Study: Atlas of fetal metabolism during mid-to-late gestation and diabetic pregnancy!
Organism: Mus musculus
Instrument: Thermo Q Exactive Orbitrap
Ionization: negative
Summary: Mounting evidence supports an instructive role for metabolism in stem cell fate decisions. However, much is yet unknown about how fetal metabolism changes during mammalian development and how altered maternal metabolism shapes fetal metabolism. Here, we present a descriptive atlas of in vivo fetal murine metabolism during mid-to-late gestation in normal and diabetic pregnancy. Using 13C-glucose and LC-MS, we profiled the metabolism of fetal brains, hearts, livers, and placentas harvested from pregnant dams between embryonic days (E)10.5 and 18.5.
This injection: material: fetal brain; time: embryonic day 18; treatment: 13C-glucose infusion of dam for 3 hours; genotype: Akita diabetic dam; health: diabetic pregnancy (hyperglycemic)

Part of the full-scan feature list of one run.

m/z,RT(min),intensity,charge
577.6874,17.12,2.3e4,-
742.6482,17.12,2.1e4,-
517.7181,17.12,2.0e4,-
118.9702,17.12,2.0e4,-
194.9359,17.12,2.0e4,-
872.4893,17.12,1.9e4,-
720.6023,17.12,1.9e4,-
519.7228,17.12,1.8e4,-
500.7067,17.12,1.8e4,-
172.9160,17.18,1.1e5,-
161.0037,17.18,8.3e4,-
598.6647,17.18,5.0e4,-
160.9427,17.18,4.8e4,-
116.9769,17.18,4.8e4,-
116.9759,17.18,4.2e4,-
516.7189,17.18,3.1e4,-
559.7098,17.18,3.0e4,-
628.6649,17.18,2.8e4,-
150.9458,17.18,2.4e4,-
734.5779,17.18,2.3e4,-
616.6754,17.18,2.1e4,-
644.6904,17.18,2.0e4,-
182.9878,17.24,8.6e4,-
72.9851,17.24,8.4e4,-
642.6924,17.24,5.1e4,-
639.6557,17.24,2.2e4,-
551.7223,17.24,1.9e4,-
680.6481,17.30,4.1e4,-
116.9675,17.30,3.2e4,-
586.6999,17.30,2.7e4,-
702.6297,17.30,2.7e4,-
489.7542,17.30,1.5e4,-
116.9453,17.35,1.6e5,-
184.9893,17.35,2.5e4,-
95.0036,17.35,2.3e4,-
550.7225,17.35,2.1e4,-
782.6039,17.35,2.1e4,-
609.6857,17.35,1.5e4,-
566.7162,17.35,1.5e4,-
132.9658,17.35,1.4e4,-
548.7439,17.41,1.7e4,-
121.0394,17.41,1.7e4,-
608.6888,17.41,1.5e4,-
235.1205,17.47,1.3e4,-
182.9360,17.53,9.8e4,-
182.9551,17.53,6.8e4,-
496.7543,17.53,1.4e4,-
161.9434,17.53,1.4e4,-
91.0298,17.65,2.0e4,-
836.5320,17.65,1.6e4,-
94.9553,17.65,1.5e4,-
534.7107,17.65,1.3e4,-
518.7340,17.65,1.3e4,-
514.7094,17.70,1.3e4,-
314.8503,17.76,3.3e4,-
396.7953,17.76,2.0e4,-
470.7604,17.76,1.8e4,-
381.2022,17.76,1.8e4,-
125.9585,17.76,1.6e4,-
336.8081,17.82,2.2e4,-
370.8041,17.82,2.2e4,-
392.7736,17.82,1.7e4,-
272.8372,17.82,1.7e4,-
222.0200,17.82,1.6e4,-
492.7421,17.82,1.3e4,-
240.8823,17.82,1.3e4,-
270.8481,17.82,1.2e4,-
182.9905,17.87,9.1e4,-
183.0309,17.87,5.6e4,-
380.8217,17.87,2.2e4,-
294.8510,17.87,2.0e4,-
324.8553,17.87,1.7e4,-
182.9548,17.93,6.1e4,-
254.8623,17.93,5.4e4,-
376.7990,17.93,2.8e4,-
94.9691,17.93,2.1e4,-
426.8079,17.93,1.7e4,-
266.8922,17.93,1.7e4,-
190.8909,17.93,1.7e4,-
365.9660,17.93,1.5e4,-
442.7693,17.93,1.4e4,-
454.7869,17.93,1.4e4,-
298.8762,17.99,3.7e4,-
278.8770,17.99,3.5e4,-
256.8629,17.99,1.9e4,-
458.8000,17.99,1.5e4,-
354.8298,17.99,1.5e4,-
326.8508,18.05,8.2e4,-
210.9253,18.05,6.4e4,-
216.9303,18.05,6.2e4,-
320.8337,18.05,3.0e4,-
360.8250,18.05,2.9e4,-
222.9101,18.05,2.8e4,-
448.7889,18.05,2.5e4,-
250.9183,18.05,2.3e4,-
282.9026,18.05,2.3e4,-
174.9171,18.05,1.9e4,-
192.9148,18.05,1.8e4,-
352.8404,18.05,1.7e4,-
426.7947,18.05,1.6e4,-
408.8072,18.05,1.6e4,-
364.8477,18.05,1.5e4,-
386.8259,18.05,1.4e4,-
292.8745,18.05,1.4e4,-
310.8853,18.05,1.4e4,-
328.8492,18.05,1.4e4,-
338.8445,18.05,1.2e4,-
244.9052,18.11,1.3e5,-
270.8927,18.11,6.0e4,-
366.8433,18.11,3.0e4,-
304.8600,18.11,2.5e4,-
330.8592,18.11,2.4e4,-
432.8151,18.11,1.7e4,-
327.9845,18.11,1.5e4,-
94.9823,18.11,1.4e4,-
238.8884,18.17,7.2e4,-
310.8771,18.17,5.3e4,-
344.8512,18.17,2.9e4,-
370.8520,18.17,2.8e4,-
178.9022,18.17,1.6e4,-
410.8216,18.17,1.3e4,-
288.8946,18.23,3.4e4,-
350.8695,18.23,2.1e4,-
392.8338,18.23,2.1e4,-
322.8706,18.23,1.5e4,-
240.8892,18.23,1.5e4,-
143.9143,18.29,1.5e4,-
123.9451,18.35,3.9e4,-
105.9346,18.35,3.3e4,-
117.9273,18.41,2.0e4,-
103.9976,18.41,1.9e4,-
95.0037,18.53,2.0e4,-
410.8350,18.53,1.4e4,-
188.9383,18.59,1.7e5,-
166.9562,18.59,7.2e4,-
206.9489,18.59,6.8e4,-
162.9591,18.59,3.9e4,-
294.9029,18.59,3.0e4,-
184.9511,18.65,1.7e4,-
78.9576,18.65,1.7e4,-
118.0077,18.65,1.4e4,-
118.9502,18.71,2.0e4,-
184.9668,18.76,1.1e5,-
228.9314,18.76,9.7e4,-
140.9768,18.76,9.3e4,-
182.8961,18.76,6.7e4,-
260.9232,18.83,1.4e4,-
171.9591,18.83,1.3e4,-
182.9354,18.88,9.0e4,-
200.9565,18.88,5.8e4,-
154.9460,18.88,3.2e4,-
288.8862,18.88,1.6e4,-
352.8939,18.94,1.3e4,-
183.0298,19.00,7.9e4,-
266.9289,19.00,2.0e4,-
224.9148,19.00,1.6e4,-
294.9110,19.06,4.0e4,-
336.8673,19.06,3.6e4,-
234.9442,19.06,3.4e4,-
160.9636,19.06,2.9e4,-
325.1837,19.17,1.4e4,-
276.9009,19.23,2.3e4,-
315.8848,19.23,2.0e4,-
376.8599,19.30,3.5e4,-
328.8781,19.30,2.8e4,-
320.8900,19.30,1.7e4,-
256.9155,19.30,1.4e4,-
94.9693,19.35,1.9e4,-
312.9015,19.35,1.8e4,-
206.9365,19.35,1.6e4,-
158.9428,19.41,2.2e4,-
372.8758,19.41,2.2e4,1
182.8974,19.47,8.6e4,-
182.9906,19.47,7.7e4,-
182.9563,19.47,5.4e4,-
184.8931,19.47,2.8e4,-
184.9883,19.47,2.7e4,-
94.9548,19.47,1.8e4,-
394.8592,19.47,1.7e4,-
316.8920,19.53,1.4e4,-
176.9409,19.59,3.0e4,-
354.8780,19.70,6.4e4,-
120.9710,19.76,1.9e5,-
192.9186,19.76,1.4e4,-
296.8820,19.88,1.6e4,-
354.9033,19.88,1.3e4,-
173.9689,19.94,1.7e4,-
133.0170,19.94,1.6e4,-
183.0295,20.00,8.4e4,-
165.9422,20.00,1.6e4,-
184.8953,20.05,2.2e4,-
95.0037,20.05,1.8e4,-
184.9514,20.11,1.9e4,-
184.9890,20.11,1.4e4,-
234.9320,20.17,2.2e4,-
182.9987,20.17,1.3e4,-
208.9528,20.35,1.3e4,-
254.9186,20.41,1.9e5,-
300.9039,20.41,1.6e4,-
232.9489,20.58,2.6e4,-
194.9514,20.64,1.3e5,-
182.9883,20.64,7.4e4,-
332.8957,20.64,4.7e4,-
184.9521,20.64,1.8e4,-
184.9894,20.76,2.5e4,-
182.9354,20.81,8.5e4,-
184.9320,20.81,2.8e4,-
94.9692,20.81,1.6e4,-
316.8816,20.81,1.3e4,-
183.0287,20.87,8.3e4,-
182.9306,20.93,3.7e4,-
194.9635,20.93,2.1e4,-
134.9842,20.99,6.6e4,-
178.9745,20.99,2.7e4,-
141.9651,21.04,1.7e4,-
255.9181,21.10,2.1e4,-
388.8532,21.10,1.8e4,-
232.9364,21.10,1.6e4,-
182.8986,21.16,7.6e4,-
182.9915,21.16,7.4e4,-
184.9865,21.16,2.7e4,-
198.9486,21.16,2.3e4,-
154.9585,21.22,7.4e4,-
355.8774,21.22,1.4e4,-
182.9379,21.33,7.8e4,-
251.9467,21.33,3.2e4,-
184.9342,21.33,2.6e4,-
94.9696,21.33,1.5e4,-
350.8938,21.39,1.2e4,-
276.9256,21.50,2.1e4,-
192.9748,21.56,1.9e4,-
292.9159,21.62,2.4e4,-
112.9346,21.62,2.0e4,-
154.9710,21.68,4.9e4,-
183.0302,21.74,8.0e4,-
254.9303,21.74,2.2e4,-
182.8990,21.80,6.8e4,-
370.8924,21.80,1.6e4,-
184.9535,21.80,1.3e4,-
212.9495,21.85,2.4e4,-
252.9434,21.91,3.0e4,-
268.0708,21.97,2.6e4,-
312.9094,21.97,1.9e4,1
268.9199,21.97,1.4e4,-
182.9994,21.97,1.3e4,-
183.0302,22.03,8.4e4,-
188.9534,22.03,2.6e4,-
216.9149,22.08,1.4e4,-
168.9600,22.14,5.7e4,-
243.9800,22.20,3.1e4,-
152.9823,22.20,3.0e4,-
96.9587,22.20,1.5e4,-
172.9756,22.20,1.4e4,-
288.0699,22.20,1.4e4,-
74.9924,22.26,6.8e4,-
272.9160,22.26,1.6e4,-
168.9476,22.26,1.5e4,-
174.9401,22.26,1.4e4,-
182.9876,22.32,6.5e4,-
182.9360,22.38,7.6e4,-
184.9326,22.38,2.5e4,-
328.8874,22.38,2.0e4,-
348.8606,22.38,1.8e4,-
228.9269,22.43,1.6e4,-
134.9598,22.49,6.7e4,-
114.9503,22.55,5.6e4,-
158.9748,22.55,2.3e4,-
148.9606,22.61,3.8e4,-
182.9304,22.61,3.5e4,-
176.9348,22.61,3.2e4,-
256.8902,22.61,2.9e4,-
190.9178,22.61,2.8e4,-
132.9830,22.61,2.3e4,-
76.9900,22.61,1.5e4,-
140.9643,22.67,1.4e5,-
222.9143,22.67,1.3e5,-
180.9571,22.67,9.6e4,-
182.9375,22.67,7.7e4,-
262.9075,22.67,3.1e4,-
214.9329,22.67,2.5e4,-
142.9619,22.67,1.9e4,-
305.9940,22.67,1.7e4,-
113.0343,22.67,1.5e4,-
238.9479,22.67,1.4e4,-
284.0482,22.67,1.2e4,-
246.9293,22.72,6.3e4,1
106.0397,22.72,5.9e4,-
109.0394,22.72,3.8e4,-
83.0237,22.72,2.9e4,-
125.0343,22.72,2.5e4,-
136.0503,22.72,2.4e4,-
306.8968,22.72,2.2e4,-
94.9688,22.72,2.0e4,-
150.9368,22.72,1.9e4,-
290.0164,22.72,1.6e4,-
148.0504,22.72,1.5e4,-
134.0347,22.72,1.4e4,-
182.9554,22.78,6.3e4,-
312.0107,22.78,4.3e4,-
184.9877,22.78,2.6e4,-
334.8936,22.78,1.8e4,-
328.9244,22.84,2.3e5,1
314.8855,22.84,1.1e5,-
339.1991,22.84,4.9e4,1
290.0288,22.84,4.5e4,-
274.1809,22.84,1.9e4,-
264.1602,22.84,1.9e4,-
377.9822,22.84,1.7e4,-
166.0768,22.84,1.4e4,-
325.1836,22.89,2.0e5,1
235.1207,22.89,9.7e4,1
292.1915,22.89,5.8e4,1
414.8444,22.89,5.1e4,1
221.1539,22.89,4.2e4,-
195.9049,22.89,4.0e4,-
265.1475,22.89,3.7e4,-
272.8829,22.89,3.2e4,-
184.9327,22.89,3.1e4,-
117.9274,22.89,3.1e4,-
276.1964,22.89,2.0e4,-
235.1331,22.89,1.9e4,-
305.2152,22.89,1.7e4,-
436.8260,22.89,1.7e4,-
253.1440,22.89,1.7e4,-
498.8274,22.89,1.6e4,-
316.0442,22.89,1.5e4,-
207.1382,22.89,1.5e4,-
114.9331,22.89,1.3e4,-
192.9105,22.89,1.3e4,-
234.1493,22.89,1.3e4,-
406.9015,22.94,2.1e5,1
154.9461,22.94,1.3e5,-
173.9564,22.94,1.1e5,1
297.1525,22.94,8.4e4,1
194.9391,22.94,3.7e4,-
490.8731,22.94,3.0e4,-
272.0183,22.94,2.8e4,-
492.8709,22.94,2.3e4,-
277.1839,22.94,1.9e4,-
291.1997,22.94,1.9e4,-
148.9512,22.94,1.8e4,-
488.8765,22.94,1.7e4,-
156.9539,22.94,1.7e4,-
226.1804,22.94,1.6e4,-
388.8911,22.94,1.6e4,-
155.9457,22.94,1.4e4,-
372.9140,22.94,1.3e4,-
166.0606,22.94,1.3e4,-
232.9240,23.00,1.4e5,-
235.1809,23.00,9.2e4,1
174.9536,23.00,7.2e4,-
392.8627,23.00,6.3e4,1
189.1306,23.00,4.4e4,-
134.9718,23.00,4.4e4,-
310.9016,23.00,3.1e4,-
247.1810,23.00,2.7e4,-
485.1329,23.00,2.6e4,-
499.1486,23.00,2.4e4,-
207.0112,23.00,2.3e4,-
278.1870,23.00,2.2e4,-
210.9308,23.00,1.6e4,-
236.1650,23.00,1.6e4,-
234.9209,23.00,1.6e4,-
248.1652,23.00,1.4e4,-
183.0271,23.05,9.3e4,-
235.9528,23.05,5.8e4,-
205.1589,23.05,5.0e4,-
208.9337,23.05,4.0e4,-
484.8785,23.05,3.1e4,-
105.9346,23.05,2.8e4,-
184.9513,23.05,2.2e4,-
160.0755,23.05,2.0e4,-
233.9235,23.05,1.9e4,-
133.0645,23.05,1.9e4,-
292.8909,23.05,1.5e4,-
510.8750,23.05,1.4e4,-
176.8423,23.05,1.3e4,-
420.8535,23.05,1.3e4,-
248.9727,23.11,4.7e4,-
123.9008,23.11,2.6e4,-
158.9104,23.11,2.3e4,-
163.1115,23.11,2.2e4,-
233.1904,23.11,2.1e4,-
167.1178,23.11,2.1e4,-
313.9305,23.11,1.4e4,-
219.0880,23.11,1.3e4,-
192.0219,23.11,1.2e4,-
160.9103,23.16,2.3e4,-
411.0889,23.22,7.9e4,1
343.0627,23.22,5.1e4,-
120.0441,23.22,3.7e4,-
127.9468,23.22,1.5e4,-
358.8797,23.28,3.5e4,-
184.8930,23.28,3.4e4,-
182.8970,23.34,1.1e5,-
94.9545,23.34,3.1e4,-
336.8978,23.40,1.0e5,-
185.0284,23.40,3.1e4,-
166.1111,23.40,1.6e4,-
182.9813,23.40,1.5e4,-
